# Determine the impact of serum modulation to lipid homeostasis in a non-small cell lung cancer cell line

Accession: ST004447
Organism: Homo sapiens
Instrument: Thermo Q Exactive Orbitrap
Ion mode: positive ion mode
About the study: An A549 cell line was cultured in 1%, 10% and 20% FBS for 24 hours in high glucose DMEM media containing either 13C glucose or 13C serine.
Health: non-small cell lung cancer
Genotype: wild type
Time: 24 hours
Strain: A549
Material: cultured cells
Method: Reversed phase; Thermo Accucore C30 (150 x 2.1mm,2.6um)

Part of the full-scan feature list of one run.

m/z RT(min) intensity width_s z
774.602 20.13 5.7e5 12 1
628.602 20.13 2.3e5 5 -
894.629 20.13 1.6e5 17 -
670.602 20.13 1.2e5 5 -
839.634 20.13 1.2e5 9 -
850.668 20.14 9.3e5 12 1
800.617 20.14 3.8e5 13 1
850.633 20.14 3.7e5 8 -
851.639 20.14 3.5e5 12 1
784.669 20.14 2.4e5 8 -
870.685 20.14 1.8e5 19 -
851.693 20.14 1.7e5 13 1
712.609 20.14 1.2e5 41 -
790.634 20.15 7.1e5 10 -
646.613 20.15 5.2e5 6 1
827.684 20.15 5.0e5 14 -
849.686 20.15 4.8e5 14 -
777.611 20.15 4.0e5 12 1
826.681 20.15 3.7e5 14 -
829.693 20.15 2.9e5 13 1
668.595 20.15 2.2e5 6 1
785.672 20.15 2.0e5 13 -
1352.348 20.15 1.4e5 11 1
855.647 20.15 1.3e5 3 -
786.638 20.15 1.3e5 26 -
857.712 20.15 1.3e5 10 -
796.583 20.15 1.1e5 5 -
319.284 20.15 1.1e5 233 -
792.686 20.16 9.5e5 10 -
823.671 20.16 5.9e5 16 1
811.658 20.16 4.4e5 9 1
840.703 20.16 4.2e5 11 1
895.689 20.16 4.1e5 10 -
803.722 20.16 2.7e5 10 -
873.696 20.16 2.5e5 22 -
897.696 20.16 2.4e5 13 1
1008.308 20.16 1.5e5 3 1
864.648 20.16 1.3e5 12 -
855.706 20.16 1.1e5 14 -
843.713 20.16 1.1e5 12 -
801.672 20.17 1.9e5 9 -
894.685 20.17 1.8e5 10 -
893.681 20.17 1.6e5 13 -
797.703 20.18 9.7e5 10 1
505.509 20.18 5.0e5 27 -
794.645 20.18 3.8e5 15 -
782.607 20.18 3.1e5 7 1
467.446 20.18 1.1e5 13 -
867.610 20.18 1.1e5 6 -
839.700 20.19 7.9e5 10 -
817.680 20.19 3.6e5 6 -
868.679 20.19 3.1e5 21 -
896.692 20.19 2.6e5 10 -
803.678 20.19 2.2e5 10 1
484.472 20.19 1.8e5 9 -
785.617 20.19 1.5e5 6 -
874.698 20.19 1.3e5 20 -
801.716 20.20 4.6e5 10 1
892.679 20.20 3.4e5 9 -
348.201 20.20 2.0e5 240 -
850.690 20.20 1.9e5 12 -
838.631 20.20 1.8e5 14 -
798.659 20.20 1.8e5 10 -
780.780 20.20 1.4e5 9 -
841.638 20.20 1.3e5 11 -
795.649 20.20 4.8e5 12 -
802.673 20.20 1.8e5 7 -
805.730 20.20 1.4e5 11 -
875.702 20.21 1.6e5 22 -
899.701 20.21 1.5e5 10 -
818.683 20.22 1.7e5 6 -
620.598 20.22 1.1e5 6 -
726.624 20.23 1.4e5 17 -
824.617 20.24 3.3e5 7 1
765.610 20.25 1.1e5 13 -
894.694 20.26 1.3e5 15 -
630.598 20.28 3.1e5 5 -
344.321 20.29 1.1e6 5 1
332.321 20.29 1.1e6 5 1
652.533 20.29 5.6e5 6 1
659.634 20.29 4.3e5 5 1
820.697 20.29 2.4e5 4 -
1250.127 20.29 1.8e5 4 1
614.576 20.29 1.5e5 8 -
635.553 20.29 1.1e5 5 -
871.689 20.30 3.1e5 21 1
629.582 20.31 2.2e5 7 -
920.311 20.34 2.4e5 5 1
489.478 20.34 1.6e5 26 -
736.755 20.40 2.3e5 8 1
822.718 20.41 1.4e5 8 -
740.640 20.42 3.8e5 11 1
878.256 20.43 1.6e5 5 2
310.310 20.44 1.6e5 9 -
615.580 20.46 4.1e5 7 1
638.656 20.46 2.2e5 6 1
831.715 20.46 1.3e5 6 -
790.689 20.48 1.1e6 11 -
558.489 20.48 3.8e5 8 1
829.707 20.48 3.5e5 9 -
369.352 20.48 3.1e5 9 1
563.446 20.48 1.2e5 7 -
477.464 20.49 1.1e5 69 -
706.744 20.51 2.8e5 8 1
811.667 20.51 2.1e5 10 -
758.607 20.54 2.8e5 9 1
360.323 20.57 2.3e5 39 -
789.622 20.60 3.5e5 8 1
853.678 20.60 1.6e5 12 1
674.569 20.60 1.2e5 5 -
784.667 20.61 4.3e5 9 1
915.765 20.61 2.8e5 6 2
807.705 20.61 2.2e5 12 -
584.562 20.61 1.9e5 5 -
809.711 20.61 1.8e5 11 -
664.624 20.61 1.8e5 5 1
811.719 20.61 1.3e5 14 1
669.613 20.62 3.6e5 6 -
808.621 20.62 1.4e5 7 1
601.587 20.62 1.2e5 6 -
838.726 20.63 9.2e5 5 1
856.695 20.63 5.9e5 5 1
810.683 20.63 4.0e5 6 1
842.739 20.63 3.7e5 5 1
846.753 20.63 2.5e5 5 1
864.722 20.63 1.1e5 4 -
850.674 20.64 8.4e5 6 1
804.695 20.64 3.6e5 12 -
632.571 20.64 2.4e5 6 1
860.709 20.64 2.0e5 5 1
636.584 20.64 1.4e5 6 -
808.708 20.64 1.2e5 9 -
625.609 20.64 8.4e5 5 1
627.616 20.64 7.2e5 6 1
621.596 20.64 4.6e5 5 1
651.625 20.64 4.2e5 6 1
649.618 20.64 3.4e5 6 1
647.611 20.64 3.2e5 6 1
631.629 20.64 3.2e5 4 -
341.305 20.64 2.9e5 6 -
582.544 20.64 2.8e5 6 1
630.564 20.64 2.6e5 6 1
633.637 20.64 2.5e5 5 -
313.274 20.64 2.3e5 8 -
628.558 20.64 2.3e5 6 1
635.643 20.64 1.7e5 4 -
558.545 20.64 1.7e5 6 1
324.310 20.64 1.4e5 5 -
590.571 20.64 1.3e5 4 -
657.644 20.64 1.2e5 7 -
588.565 20.64 1.1e5 4 -
623.602 20.65 7.1e5 5 1
579.535 20.65 6.4e5 6 1
619.527 20.65 6.2e5 7 1
640.587 20.65 5.7e5 5 1
344.315 20.65 5.3e5 5 1
629.622 20.65 5.1e5 5 -
622.538 20.65 4.3e5 6 1
805.698 20.65 3.8e5 12 1
316.284 20.65 3.7e5 6 -
342.299 20.65 3.6e5 5 -
608.561 20.65 3.0e5 5 1
650.560 20.65 2.9e5 6 1
994.330 20.65 2.1e5 6 1
645.543 20.65 1.8e5 7 -
624.544 20.65 1.7e5 6 1
626.551 20.65 1.6e5 6 1
592.578 20.65 1.3e5 4 -
654.573 20.65 1.2e5 8 -
322.304 20.65 1.1e5 6 -
656.582 20.66 7.6e5 9 1
648.553 20.66 7.0e5 6 1
537.572 20.66 2.3e5 5 -
605.551 20.66 1.1e5 5 -
240.232 20.66 1.1e5 166 -
654.667 20.67 7.6e5 5 -
636.657 20.67 2.4e5 5 -
619.651 20.67 1.7e5 5 1
800.653 20.68 3.5e5 20 -
676.648 20.68 2.3e5 5 -
693.628 20.68 1.9e5 6 1
700.730 20.68 1.4e5 6 -
578.570 20.68 1.4e5 21 -
674.624 20.69 2.3e5 6 1
826.668 20.69 1.3e5 32 -
630.618 20.70 8.3e5 6 1
670.611 20.70 8.0e5 5 1
652.643 20.70 6.5e5 6 1
654.650 20.70 3.7e5 5 -
660.669 20.70 2.5e5 6 1
634.633 20.70 2.0e5 5 1
680.644 20.70 1.2e5 3 -
656.656 20.71 2.9e5 5 1
577.566 20.71 2.8e5 18 -
828.649 20.72 1.9e5 8 1
676.631 20.72 1.2e5 6 -
940.853 20.74 1.2e5 8 1
789.617 20.74 1.1e5 27 -
563.534 20.75 1.6e5 20 1
945.809 20.76 1.1e5 6 1
